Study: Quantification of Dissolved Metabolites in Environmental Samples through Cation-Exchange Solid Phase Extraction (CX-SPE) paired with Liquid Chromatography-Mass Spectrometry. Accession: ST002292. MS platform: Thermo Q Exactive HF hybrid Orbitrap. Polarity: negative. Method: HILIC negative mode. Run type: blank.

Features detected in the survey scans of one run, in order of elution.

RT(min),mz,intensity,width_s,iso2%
1.65,91.039,4.5e4,14,-
1.65,155.107,4.4e4,15,-
1.65,125.899,3.7e4,20,-
1.66,358.758,2.1e5,5,-
1.66,356.760,1.7e5,6,-
1.66,213.023,1.4e5,8,-
1.66,320.859,1.3e5,11,-
1.66,212.132,8.9e4,44,-
1.66,207.066,8.8e4,7,-
1.66,318.862,7.2e4,10,-
1.66,153.055,6.5e4,6,-
1.66,322.858,6.3e4,11,-
1.66,103.039,6.3e4,5,-
1.66,228.070,6.1e4,32,-
1.66,276.870,5.6e4,5,-
1.66,312.770,5.0e4,6,-
1.66,354.762,4.8e4,6,-
1.66,119.048,4.1e4,22,-
1.68,153.091,7.5e4,24,-
1.68,125.096,4.7e4,8,-
1.68,249.171,3.5e4,6,-
1.70,149.009,8.5e4,7,-
1.70,191.071,6.8e4,8,-
1.70,250.145,4.1e4,7,-
1.71,242.176,1.6e5,128,-
1.71,277.072,1.2e5,6,-
1.71,193.103,4.1e4,5,-
1.71,255.124,4.0e4,7,-
1.71,215.128,3.8e4,15,-
1.71,273.077,3.6e4,15,-
1.73,228.933,2.6e5,7,-
1.73,226.935,2.4e5,7,-
1.73,153.022,1.8e5,4,-
1.73,61.027,7.7e4,46,-
1.73,201.113,6.8e4,22,-
1.74,145.086,1.3e5,6,-
1.74,242.949,1.3e5,7,-
1.74,155.071,1.3e5,8,-
1.74,240.951,1.3e5,6,-
1.74,205.050,6.0e4,15,-
1.74,215.002,5.4e4,7,-
1.74,176.057,4.7e4,30,-
1.74,161.060,4.2e4,15,-
1.74,419.187,3.7e4,13,-
1.74,170.046,3.4e4,9,-
1.76,213.113,1.1e5,12,-
1.76,196.025,7.3e4,18,-
1.76,258.944,6.3e4,4,-
1.76,187.007,6.3e4,7,-
1.76,256.946,6.2e4,4,-
1.76,66.017,4.9e4,7,-
1.76,82.960,3.4e4,8,-
1.77,337.331,8.8e4,40,-
1.77,255.034,8.2e4,6,-
1.77,241.085,3.8e4,8,-
1.77,159.030,3.4e4,6,-
1.79,122.035,2.6e5,17,-
1.79,185.027,1.4e5,7,-
1.79,135.056,9.5e4,32,-
1.79,139.076,6.6e4,33,-
1.79,167.107,5.0e4,12,-
1.79,211.097,4.9e4,24,-
1.79,151.076,4.8e4,10,-
1.79,305.082,4.5e4,30,-
1.79,172.025,4.3e4,5,-
1.79,221.082,3.6e4,10,-
1.81,148.952,1.9e5,188,-
1.81,285.271,4.9e4,31,-
1.81,239.093,4.6e4,14,-
1.81,240.089,3.6e4,6,-
1.81,141.055,3.4e4,26,-
1.82,185.064,2.7e5,6,-
1.82,195.066,9.8e4,7,-
1.82,182.046,8.2e4,8,-
1.82,228.161,5.1e4,11,-
1.82,135.081,4.3e4,10,-
1.82,260.130,3.7e4,35,-
1.84,139.112,1.8e5,7,-
1.84,112.985,1.6e5,8,-
1.84,169.123,1.5e5,12,-
1.84,213.964,9.1e4,6,-
1.84,187.133,8.1e4,16,-
1.84,265.148,5.8e4,64,-
1.84,158.016,3.7e4,11,-
1.84,228.205,3.7e4,17,-
1.85,153.055,1.4e5,7,-
1.85,152.035,6.8e4,11,-
1.85,241.108,4.4e4,15,-
1.85,116.958,3.8e4,34,-
1.85,113.096,3.5e4,8,-
1.87,61.002,1.9e5,6,-
1.87,211.061,9.0e4,8,-
1.87,197.082,6.6e4,29,-
1.90,268.828,1.5e5,7,-
1.90,154.087,1.4e5,125,-
1.90,155.034,1.4e5,6,-
1.90,77.968,1.2e5,16,-
1.90,165.055,1.2e5,5,-
1.90,266.830,8.6e4,8,-
1.90,270.826,8.5e4,10,-
1.90,111.044,7.5e4,5,-
1.90,193.050,4.9e4,19,-
1.90,204.951,4.6e4,5,-
1.92,296.142,9.8e4,12,-
1.92,300.171,4.8e4,9,-
1.92,164.065,4.2e4,33,-
1.92,246.998,4.2e4,5,-
1.92,193.087,3.6e4,8,-
1.92,243.088,3.5e4,7,-
1.93,136.862,3.5e4,36,-
1.93,122.024,3.5e4,24,-
1.95,129.055,1.2e5,9,-
1.95,137.024,3.4e4,8,-
1.96,61.001,2.3e5,8,-
1.96,180.033,7.0e4,7,-
1.96,121.059,5.3e4,21,-
1.96,269.249,3.5e4,22,-
1.96,141.066,3.4e4,9,-
1.98,159.102,1.3e5,8,-
1.98,146.024,1.2e5,13,-
1.98,215.002,7.7e4,8,-
1.98,281.161,6.8e4,8,-
1.98,171.831,4.9e4,27,-
1.98,147.044,4.8e4,9,-
1.99,168.030,6.1e4,16,-
1.99,61.004,6.0e4,11,-
1.99,151.051,5.1e4,37,-
1.99,227.115,4.7e4,9,-
1.99,183.030,4.6e4,7,-
1.99,108.044,3.8e4,26,-
2.01,200.002,1.1e5,6,-
2.01,169.066,8.8e4,5,-
2.01,150.083,4.8e4,5,-
2.01,198.954,3.8e4,20,-
2.03,122.035,2.8e5,14,-
2.03,66.009,2.3e5,8,-
2.03,131.070,1.7e5,7,-
2.03,214.145,8.4e4,6,-
2.03,150.049,7.5e4,8,-
2.03,94.040,6.1e4,14,-
2.03,199.073,5.7e4,38,-
2.03,159.030,5.7e4,19,-
2.03,237.090,4.8e4,19,-
2.03,146.054,4.7e4,50,-
2.03,255.100,4.7e4,21,-
2.03,137.076,4.3e4,8,-
2.03,180.077,4.3e4,9,-
2.03,252.100,3.9e4,13,-
2.03,160.070,3.9e4,11,-
2.03,176.094,3.8e4,21,-
2.03,189.089,3.8e4,10,-
2.03,137.071,3.7e4,11,-
2.03,132.020,3.6e4,9,-
2.03,242.105,3.5e4,16,-
2.04,76.987,1.1e5,9,-
2.04,237.134,9.3e4,7,-
2.04,133.065,6.7e4,34,-
2.04,76.003,5.9e4,9,-
2.04,178.062,5.7e4,24,-
2.04,149.082,4.8e4,22,-
2.04,181.051,4.6e4,16,-
2.04,131.043,4.4e4,8,-
2.04,147.056,4.4e4,33,-
2.04,208.043,4.3e4,75,-
2.04,215.128,4.2e4,9,-
2.04,205.073,4.1e4,52,-
2.04,162.030,3.9e4,19,-
2.06,125.060,2.1e5,5,-
2.06,183.066,1.3e5,8,-
2.06,227.093,9.4e4,47,-
2.06,383.193,6.0e4,7,-
2.06,227.111,5.8e4,11,-
2.06,125.023,5.0e4,8,-
2.06,326.188,4.4e4,35,-
2.06,112.051,3.4e4,39,-
2.07,135.044,2.7e5,6,-
2.07,173.118,1.8e5,8,-
2.07,142.040,8.4e4,13,-
2.07,241.085,5.2e4,10,-
2.07,181.991,4.9e4,6,-
2.07,201.089,4.8e4,18,-
2.07,239.093,3.6e4,16,-
2.07,94.004,3.6e4,15,-
2.07,153.055,3.6e4,5,-
2.07,131.061,3.5e4,21,-
2.07,150.001,3.4e4,11,-
2.09,134.071,1.2e5,4,-
2.09,174.078,9.7e4,20,-
2.09,216.089,9.4e4,20,-
2.09,228.932,4.1e4,8,-
2.09,215.083,3.7e4,13,-
2.09,218.105,3.7e4,18,-
2.09,192.089,3.7e4,8,-
2.09,229.084,3.6e4,17,-
2.09,219.088,3.6e4,24,-
2.09,137.054,3.5e4,8,-
2.10,211.074,5.2e4,32,-
2.10,172.051,5.0e4,14,-
2.10,125.071,3.6e4,12,-
2.12,141.018,1.3e5,5,-
2.12,212.131,7.4e4,9,-
2.12,244.965,5.5e4,5,-
2.12,169.052,5.5e4,6,-
2.12,242.966,4.8e4,8,-
2.13,147.030,7.4e4,13,-
2.13,100.960,5.8e4,12,-
2.13,105.055,4.3e4,7,-
2.13,96.044,3.7e4,12,-
2.13,115.014,3.5e4,8,-
2.15,151.039,1.8e5,8,-
2.15,172.097,1.4e5,5,-
2.15,193.108,5.8e4,5,-
2.15,288.059,3.6e4,25,-
2.17,61.001,1.2e5,8,-
2.17,339.167,1.1e5,6,-
2.17,136.016,7.9e4,6,-
2.17,252.088,6.9e4,8,-
2.17,300.980,4.3e4,11,-
2.17,61.009,3.9e4,12,-
2.18,149.024,2.0e5,9,-
2.18,235.122,1.4e5,128,-
2.18,167.071,9.1e4,9,-
2.18,179.034,8.2e4,5,-
2.18,152.098,6.9e4,7,-
2.18,229.050,6.6e4,8,-
2.18,261.134,5.6e4,7,-
2.18,241.218,4.9e4,10,-
2.18,205.108,4.4e4,8,-
2.18,215.068,3.5e4,16,-
2.18,150.085,3.4e4,7,-
2.20,174.108,1.5e5,7,-
2.20,141.091,7.0e4,8,-
2.20,123.008,3.6e4,30,-
2.20,174.954,3.4e4,29,-
2.21,149.000,1.2e5,5,-
2.21,103.075,9.5e4,4,-
2.23,74.990,1.8e5,4,-
2.23,138.019,1.7e5,7,-
2.23,94.029,1.1e5,8,-
2.23,131.070,7.4e4,7,-
2.23,200.129,7.2e4,4,-
2.23,103.039,5.6e4,12,-
2.23,93.018,4.3e4,11,-
2.24,61.116,1.4e5,47,-
2.24,166.080,1.3e5,4,-
2.24,113.060,1.3e5,5,-
2.24,155.071,8.5e4,8,-
2.24,203.093,8.3e4,21,-
2.24,141.055,7.9e4,6,-
2.24,127.039,7.9e4,8,-
2.24,153.055,7.7e4,5,-
2.24,233.103,7.5e4,5,-
2.24,97.065,7.4e4,8,-
2.24,229.072,5.8e4,8,-
2.24,211.061,4.2e4,15,-
2.24,126.055,4.0e4,6,-
2.24,165.055,3.8e4,7,-
2.26,226.109,2.8e5,5,-
2.26,186.113,2.5e5,4,-
2.26,201.077,2.5e5,6,-
2.26,187.097,2.4e5,4,-
2.26,117.055,2.3e5,7,-
2.26,312.171,2.3e5,5,-
2.26,143.034,1.8e5,10,-
2.26,215.092,1.5e5,7,-
2.26,111.008,1.5e5,4,-
2.26,201.113,1.3e5,5,-
2.26,170.082,1.2e5,7,-
2.26,179.071,1.2e5,4,-
2.26,185.045,1.0e5,16,-
2.26,231.088,9.9e4,6,-
2.26,313.176,8.6e4,3,-
2.26,111.044,8.3e4,7,-
2.26,229.109,7.2e4,5,-
2.26,224.093,6.8e4,28,-
2.26,99.044,6.2e4,14,-
2.26,243.088,5.8e4,21,-
2.26,217.072,5.0e4,28,-
2.26,181.062,3.7e4,10,-
2.26,183.004,3.7e4,25,-
2.28,113.023,1.4e5,6,-
2.28,99.008,5.1e4,7,-
2.28,122.024,3.6e4,30,-
2.29,120.971,5.7e4,23,-
2.31,211.912,7.4e4,7,-
2.31,503.208,5.2e4,19,-
2.32,61.018,1.3e5,6,-
2.34,102.055,1.4e5,210,-
2.34,250.948,1.1e5,32,-
2.34,144.975,3.7e4,25,-
2.34,118.050,3.6e4,23,-
2.35,61.017,2.7e5,9,-
2.35,154.959,1.1e5,24,-
2.35,140.071,1.0e5,33,-
2.35,156.066,9.8e4,11,-
2.35,420.171,5.1e4,31,-
2.35,207.050,3.6e4,12,-
2.37,172.970,1.3e5,28,-
2.37,188.919,1.2e5,12,-
2.37,378.146,7.2e4,11,-
2.37,170.101,5.9e4,55,-
2.37,212.236,5.5e4,17,-
2.38,87.008,1.6e5,145,-
2.38,167.053,1.3e5,37,-
2.38,104.024,9.1e4,15,-
2.38,193.073,6.7e4,20,-
2.38,237.090,5.9e4,18,-
2.38,151.051,4.9e4,31,-
2.38,146.046,4.6e4,10,-
2.38,164.057,4.3e4,22,-
2.40,162.030,3.4e4,27,-
2.42,255.100,3.4e4,13,-
2.43,190.917,1.1e5,16,-
2.43,119.034,6.2e4,32,-
2.46,114.935,2.0e5,5,-
2.46,94.040,5.1e4,15,-
2.46,76.003,5.0e4,11,-
2.46,201.089,3.8e4,11,-
2.48,265.157,4.9e4,30,-
2.49,99.008,3.8e4,17,-
2.51,178.062,4.2e4,7,-
2.53,114.935,2.5e5,5,-
2.53,207.088,1.1e5,13,-
2.57,61.001,2.0e5,12,-
2.57,242.104,3.5e4,8,-
2.59,115.050,3.8e4,11,-
2.60,114.935,2.9e5,4,-
2.60,117.018,5.4e4,83,-
2.60,421.171,5.1e4,22,-
2.60,328.925,5.0e4,56,-
2.60,260.130,3.7e4,15,-
2.62,61.017,2.3e5,8,-
2.62,127.003,4.8e4,14,-
2.65,227.099,4.5e4,19,-
2.67,471.944,8.2e4,30,-
2.67,212.131,7.1e4,17,-
2.67,257.939,6.1e4,14,-
2.67,126.904,3.6e4,6,-
2.68,127.076,3.5e4,10,-
2.70,386.183,3.8e4,27,-
2.70,379.138,3.8e4,48,-
2.73,122.035,2.5e5,12,-
2.73,230.105,6.8e4,5,-
2.73,229.084,5.5e4,19,-
2.73,201.089,4.9e4,10,-
2.73,158.035,4.4e4,21,-
2.73,147.056,4.2e4,13,-
2.73,328.156,3.9e4,14,-
2.73,218.105,3.7e4,9,-
2.75,269.249,3.4e4,13,-
2.78,227.105,7.2e4,21,-
2.78,241.073,4.2e4,6,-
2.78,78.973,3.6e4,36,-
2.79,127.896,4.2e4,11,-
2.81,169.833,2.6e5,14,-
2.81,123.901,2.3e5,22,-
2.81,227.093,9.5e4,9,-
2.81,61.027,7.9e4,52,-
2.81,173.828,3.6e4,10,-
2.82,134.864,2.0e5,23,-
2.82,339.905,1.9e5,11,-
2.82,171.831,1.3e5,13,-
2.82,125.899,9.9e4,9,-
2.82,136.862,9.2e4,26,-
2.82,346.872,5.1e4,23,-
2.82,348.870,4.9e4,14,-
2.82,130.930,4.3e4,11,-
2.84,167.836,2.2e5,11,-
2.84,167.053,1.3e5,19,-
2.84,172.051,3.5e4,14,-
2.87,212.133,6.9e4,21,-
2.90,61.017,2.9e5,17,-
2.90,208.043,3.8e4,45,-
2.90,194.940,3.7e4,22,-
2.90,82.960,3.4e4,10,-
2.90,166.093,3.4e4,14,-
2.92,214.080,2.7e5,137,-
2.92,76.003,8.2e4,19,-
2.92,212.017,8.0e4,9,-
2.92,212.236,5.9e4,11,-
2.92,162.030,4.1e4,16,-
2.92,560.876,3.7e4,15,-
2.93,161.046,1.4e5,19,-
2.93,133.040,1.3e5,14,-
2.93,135.056,1.1e5,24,-
2.93,164.046,1.0e5,11,-
2.93,156.056,8.8e4,17,-
2.93,205.073,7.5e4,11,-
2.93,137.046,7.5e4,9,-
2.93,187.073,7.1e4,15,-
2.93,135.030,6.7e4,17,-
2.93,229.084,6.3e4,13,-
2.93,178.062,5.2e4,16,-
2.93,257.116,4.7e4,10,-
2.93,180.077,4.6e4,35,-
2.93,125.071,4.6e4,26,-
2.93,207.088,4.5e4,12,-
2.93,149.054,4.5e4,24,-
2.93,134.046,4.1e4,29,-
2.93,232.084,4.1e4,12,-
